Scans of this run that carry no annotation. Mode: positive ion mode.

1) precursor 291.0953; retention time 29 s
{"mz": [81.0362, 83.0503, 99.0452, 121.0279, 144.0645, 147.0655, 164.0730, 174.0957, 176.0685, 186.0175, 191.0895, 195.1118, 213.0687, 216.0968, 230.0776, 230.1075, 244.1332, 246.1226, 289.1179, 291.0956], "intensity": [35, 32, 95, 99, 44, 44, 39, 33, 34, 31, 32, 84, 46, 30, 48, 38, 35, 35, 71, 999]}

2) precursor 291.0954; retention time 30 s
{"mz": [99.0445, 108.0386, 111.0523, 121.0290, 158.0304, 164.0713, 166.0883, 167.1204, 175.0968, 178.0851, 195.1118, 203.0949, 204.0589, 204.1027, 244.1037, 246.1110, 289.1544, 291.0951], "intensity": [97, 32, 47, 242, 34, 47, 33, 49, 46, 42, 50, 31, 32, 37, 33, 41, 31, 999]}

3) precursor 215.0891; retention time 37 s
{"mz": [107.0732, 123.0926, 144.0784, 145.0734, 151.0649, 159.0682, 169.0352, 172.0735, 174.0907, 176.0694, 188.0706, 190.0842], "intensity": [409, 375, 370, 262, 551, 233, 205, 611, 999, 239, 779, 574]}

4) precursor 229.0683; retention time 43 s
{"mz": [137.0595, 144.0825, 154.0661, 172.0753, 182.0601, 200.0705, 201.0734, 214.0856, 215.0936, 216.0969], "intensity": [13, 10, 32, 65, 16, 347, 35, 35, 999, 128]}

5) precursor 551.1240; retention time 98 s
{"mz": [135.0445, 145.0298, 163.0386, 164.0430, 195.0878, 197.1275, 267.0370, 333.0564, 374.0754, 405.0739, 411.0593, 429.0728], "intensity": [58, 40, 999, 153, 166, 196, 57, 33, 33, 56, 47, 70]}

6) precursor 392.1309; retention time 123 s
{"mz": [147.0414, 190.0845, 195.0887, 196.0911, 203.0535, 230.0783, 392.1325], "intensity": [57, 33, 119, 46, 38, 37, 999]}

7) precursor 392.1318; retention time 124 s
{"mz": [117.0310, 135.0421, 138.0651, 139.0676, 145.0289, 163.0376, 190.0872, 195.0869, 196.0897, 197.0926, 230.0795, 392.1312], "intensity": [28, 30, 124, 33, 27, 129, 30, 999, 214, 29, 27, 495]}

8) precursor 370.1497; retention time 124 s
{"mz": [119.0492, 131.0011, 135.0420, 138.0634, 147.0435, 148.0468, 163.0376, 177.0525, 190.0848, 195.0873, 196.0897, 208.0970, 209.0973, 287.0661], "intensity": [43, 16, 14, 15, 999, 110, 57, 14, 11, 64, 16, 104, 16, 16]}

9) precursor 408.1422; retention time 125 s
{"mz": [138.0660, 144.0368, 149.0811, 153.0433, 166.0448, 175.0498, 194.0797, 195.0580, 195.0875, 196.0478, 204.0617, 210.0769, 217.0691, 223.0668, 232.0712, 235.0798, 241.0771, 251.0457, 269.0557, 273.0509, 287.0663, 320.1064], "intensity": [49, 98, 36, 74, 170, 98, 101, 73, 199, 43, 214, 78, 819, 138, 999, 187, 904, 52, 79, 59, 116, 329]}

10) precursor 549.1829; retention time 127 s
{"mz": [138.0657, 163.0385, 164.0423, 195.0872, 196.0902], "intensity": [32, 251, 27, 999, 100]}

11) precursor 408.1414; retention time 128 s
{"mz": [138.0646, 144.0369, 153.0419, 166.0453, 175.0509, 194.0824, 195.0583, 195.0865, 201.0721, 204.0621, 210.0728, 217.0693, 218.0679, 223.0654, 232.0706, 233.0739, 235.0791, 241.0768, 251.0472, 269.0566, 287.0635, 320.1075], "intensity": [80, 162, 97, 201, 114, 62, 66, 606, 54, 316, 78, 798, 54, 161, 999, 67, 216, 815, 57, 86, 130, 279]}

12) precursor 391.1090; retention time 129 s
{"mz": [110.0693, 124.9919, 135.0419, 138.0653, 139.0669, 142.9984, 145.0265, 161.0123, 163.0386, 195.0871, 196.0900, 231.0134, 255.0172, 267.0393, 269.0588, 273.0290, 287.0675], "intensity": [19, 24, 40, 138, 20, 28, 26, 15, 144, 999, 105, 10, 13, 15, 20, 58, 20]}

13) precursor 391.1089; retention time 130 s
{"mz": [110.0725, 117.0306, 135.0453, 138.0656, 145.0262, 161.0090, 163.0387, 164.0422, 195.0872, 196.0901, 203.0222, 213.0096, 231.0162, 237.0068, 249.0280, 255.0211, 267.0394, 269.0547, 273.0269, 287.0651, 337.0790, 365.0742], "intensity": [22, 21, 28, 162, 46, 16, 206, 19, 999, 106, 19, 21, 33, 39, 19, 34, 29, 16, 67, 49, 20, 19]}

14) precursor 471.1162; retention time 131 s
{"mz": [117.0373, 135.0405, 145.0281, 163.0394, 164.0413, 195.0880, 196.0902, 231.0156, 249.0287, 255.0153, 273.0257, 297.0526, 315.0627, 341.0524, 351.0390, 369.0503, 411.0609, 429.0695], "intensity": [58, 107, 75, 999, 94, 306, 59, 72, 59, 83, 138, 90, 70, 53, 54, 62, 113, 167]}

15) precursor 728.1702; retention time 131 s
{"mz": [163.0383, 164.0417, 185.0204, 195.0867, 215.0523, 355.1008, 359.0741, 374.0756, 377.0844, 378.0881, 379.0885, 411.0605, 429.0741, 585.1140], "intensity": [186, 21, 17, 23, 27, 22, 23, 27, 999, 121, 13, 16, 13, 16]}

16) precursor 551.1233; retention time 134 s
{"mz": [135.0435, 138.0685, 145.0294, 163.0386, 164.0415, 195.0869, 196.0903, 197.0909, 411.0699, 429.0704], "intensity": [25, 48, 24, 441, 52, 999, 101, 18, 22, 29]}

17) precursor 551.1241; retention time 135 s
{"mz": [135.0398, 138.0669, 145.0275, 163.0380, 164.0417, 195.0873, 196.0913, 255.0164, 273.0291, 393.0530, 411.0636, 429.0684], "intensity": [16, 15, 39, 646, 77, 999, 110, 19, 22, 20, 20, 66]}

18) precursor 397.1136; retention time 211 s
{"mz": [117.0340, 134.0618, 135.0437, 139.0401, 145.0268, 163.0380, 163.0810, 164.0409, 177.0555, 187.0835, 188.0695, 208.0963, 320.1098, 337.0912, 395.1594, 395.2137], "intensity": [49, 38, 165, 45, 152, 999, 35, 120, 32, 55, 32, 38, 36, 32, 60, 37]}

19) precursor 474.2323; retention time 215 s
{"mz": [110.0715, 123.1177, 124.1186, 150.0903, 155.0927, 163.0403, 177.0545, 195.0919, 202.1102, 203.0539, 216.1228, 220.0835, 228.0954, 240.0954, 260.1132, 261.1157, 286.1289, 297.0737, 375.1134, 471.2126, 472.1970, 474.2307], "intensity": [77, 77, 54, 91, 80, 122, 75, 48, 76, 155, 240, 57, 55, 55, 999, 171, 85, 67, 48, 76, 105, 317]}

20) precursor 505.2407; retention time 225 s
{"mz": [137.0228, 137.0585, 163.0398, 189.0517, 208.0675, 243.1243, 257.0826, 271.0988, 297.0714, 314.1024, 326.2191, 460.1790, 502.1973, 503.1849, 505.2397], "intensity": [137, 91, 74, 48, 37, 44, 46, 44, 37, 47, 38, 36, 77, 81, 999]}

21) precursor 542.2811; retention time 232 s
{"mz": [110.0696, 163.0387, 177.0557, 195.0528, 195.0865, 197.1288, 267.1176, 281.0413, 283.0951, 305.1028, 331.1683, 337.1056, 338.2081, 365.0914, 366.2432, 367.1500, 368.1129, 384.2559, 539.1711, 539.2072, 540.1475, 540.2132], "intensity": [208, 693, 247, 183, 999, 221, 217, 276, 191, 227, 174, 291, 327, 236, 767, 174, 191, 774, 353, 308, 280, 714]}

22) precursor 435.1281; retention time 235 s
{"mz": [81.0348, 86.0976, 131.0512, 134.0606, 139.0407, 147.0435, 163.0398, 165.0538, 177.0545, 193.0495, 197.0570, 199.0760, 201.0568, 202.1069, 203.0693, 204.0699, 215.0715, 225.0531, 243.0620, 245.0753, 432.2155, 433.1558], "intensity": [999, 66, 63, 57, 53, 118, 100, 81, 113, 115, 85, 57, 89, 52, 46, 46, 73, 50, 216, 79, 47, 88]}

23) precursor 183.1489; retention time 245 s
{"mz": [72.0822, 73.0873, 109.0767, 113.9631, 125.0710, 137.0704, 138.0759, 151.0858, 152.0925, 153.0963, 181.1336], "intensity": [623, 62, 100, 62, 49, 999, 147, 81, 360, 48, 95]}

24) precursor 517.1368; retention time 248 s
{"mz": [120.0799, 135.0451, 137.0221, 137.0576, 145.0277, 163.0384, 164.0417, 165.0485, 165.1038, 197.1301, 237.0972, 260.0961, 261.1266, 276.1332, 278.1476, 283.0974, 324.0892, 340.1210, 514.2125, 515.1729, 515.2841], "intensity": [366, 68, 75, 73, 101, 999, 125, 49, 95, 50, 52, 50, 113, 162, 78, 46, 51, 45, 106, 119, 79]}

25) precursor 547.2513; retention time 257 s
{"mz": [120.0817, 147.0448, 163.0388, 176.0770, 189.0548, 230.0825, 245.0611, 262.1077, 311.0933, 544.2254, 545.1968, 545.2278, 547.2512], "intensity": [44, 52, 191, 51, 42, 45, 56, 50, 53, 47, 53, 70, 999]}

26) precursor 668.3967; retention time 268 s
{"mz": [86.0973, 157.1333, 163.0367, 177.0550, 199.1808, 227.1758, 284.1238, 312.1180, 313.1198, 397.2091, 398.2135, 425.2032, 426.2078, 427.2081, 433.1394, 510.2921, 538.2877, 539.2912, 651.3612, 666.2034, 666.2430, 666.3281], "intensity": [367, 62, 159, 109, 123, 82, 82, 467, 78, 736, 152, 999, 214, 79, 53, 111, 361, 79, 73, 65, 90, 79]}

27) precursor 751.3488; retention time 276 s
{"mz": [127.0377, 163.0420, 229.1069, 247.1186, 354.1609, 384.1624, 384.6540, 393.1672, 431.1501, 449.1601, 465.1298, 748.2545, 749.2792, 751.3507], "intensity": [16, 10, 7, 22, 7, 7, 5, 8, 6, 10, 6, 6, 6, 999]}

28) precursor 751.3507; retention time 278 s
{"mz": [120.0804, 163.0392, 229.1564, 279.1076, 449.1599, 748.2987, 749.1860, 749.2486, 749.4353, 751.3515], "intensity": [51, 68, 50, 34, 37, 49, 30, 40, 33, 999]}

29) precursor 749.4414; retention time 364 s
{"mz": [523.2688, 590.3518, 636.3581, 637.3619, 705.4330, 749.4412], "intensity": [34, 38, 177, 61, 29, 999]}

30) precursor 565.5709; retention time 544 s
{"mz": [281.2945, 282.2780, 283.2817, 299.3062, 300.3137, 309.3287, 310.3117, 311.3141, 327.3391, 565.5677], "intensity": [195, 860, 158, 137, 53, 210, 999, 169, 232, 88]}

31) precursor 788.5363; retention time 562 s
{"mz": [95.0865, 151.1489, 184.0739, 185.0732, 265.2495, 267.2665, 339.2849, 341.3099, 603.5349, 604.5364, 605.5466], "intensity": [42, 41, 999, 43, 52, 84, 89, 74, 928, 363, 304]}

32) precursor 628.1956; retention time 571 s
{"mz": [149.0445, 223.0635, 224.0638, 225.0433, 226.0415, 227.0361, 281.0500, 285.0101, 286.0107, 297.0814, 299.0630, 300.0610, 301.0613, 355.0696, 356.0722, 357.0688, 358.0762, 359.0315, 360.0250, 371.0994, 429.0892, 430.0879], "intensity": [180, 631, 171, 361, 113, 63, 120, 539, 115, 74, 719, 160, 106, 999, 284, 124, 65, 276, 61, 305, 88, 57]}

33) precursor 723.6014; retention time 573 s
{"mz": [184.0769, 723.5998], "intensity": [16, 999]}

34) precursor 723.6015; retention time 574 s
{"mz": [184.0732, 723.6006], "intensity": [11, 999]}

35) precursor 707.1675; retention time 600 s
{"mz": [184.0763, 223.0618, 224.0631, 225.0555, 227.0415, 285.0078, 287.0060, 299.0658, 300.0651, 301.0620, 355.0722, 356.0708, 357.0688, 358.0716, 359.0303, 360.0289, 361.0283, 372.1067, 373.0997, 431.0834, 704.5875, 707.1705], "intensity": [57, 74, 36, 44, 20, 36, 22, 76, 33, 38, 61, 100, 112, 55, 41, 41, 53, 21, 36, 34, 28, 999]}

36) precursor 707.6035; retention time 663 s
{"mz": [705.5246, 705.5875, 707.6055], "intensity": [7, 22, 999]}

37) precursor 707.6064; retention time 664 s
{"mz": [237.1081, 705.4993, 705.5907, 707.6064], "intensity": [10, 12, 82, 999]}

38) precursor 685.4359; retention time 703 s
{"mz": [685.4359, 685.5186], "intensity": [999, 28]}

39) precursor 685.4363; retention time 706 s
{"mz": [685.4357], "intensity": [999]}

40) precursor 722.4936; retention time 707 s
{"mz": [439.2046, 495.2669, 496.2690, 551.3275, 552.3329, 553.3354, 607.3912, 608.3943, 609.3967, 663.4546, 664.4553, 665.4619, 685.4356, 686.4397, 687.4406], "intensity": [23, 147, 43, 177, 71, 15, 181, 61, 17, 130, 59, 12, 999, 242, 12]}

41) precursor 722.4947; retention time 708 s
{"mz": [439.2027, 495.2666, 496.2701, 497.2696, 551.3284, 552.3322, 553.3355, 607.3915, 608.3954, 609.3940, 663.4547, 664.4575, 685.4352, 686.4392, 687.4402], "intensity": [23, 184, 49, 10, 180, 62, 13, 172, 64, 11, 100, 45, 999, 272, 10]}

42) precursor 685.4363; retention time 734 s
{"mz": [197.0775, 683.6216, 685.4351], "intensity": [23, 27, 999]}

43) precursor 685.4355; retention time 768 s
{"mz": [683.4315, 685.4351], "intensity": [45, 999]}

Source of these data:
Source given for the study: food metagenome
MS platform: maXis
Study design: A survey of commercially available and homemade beverages (beer, wine, spirits, coffee, tea, milk, juices, soda, kombucha) profiled by untargeted LC-MS/MS for a global foodomics reference. Samples are different beverage types without designed replicates or interventions.
Method: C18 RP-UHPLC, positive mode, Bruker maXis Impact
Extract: ethanol extraction
Beverage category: coffee
Material: Triton Blend Medium; Club med; Fair trade certified; organic
Study: GFOP beverage
Keywords: food, beverage
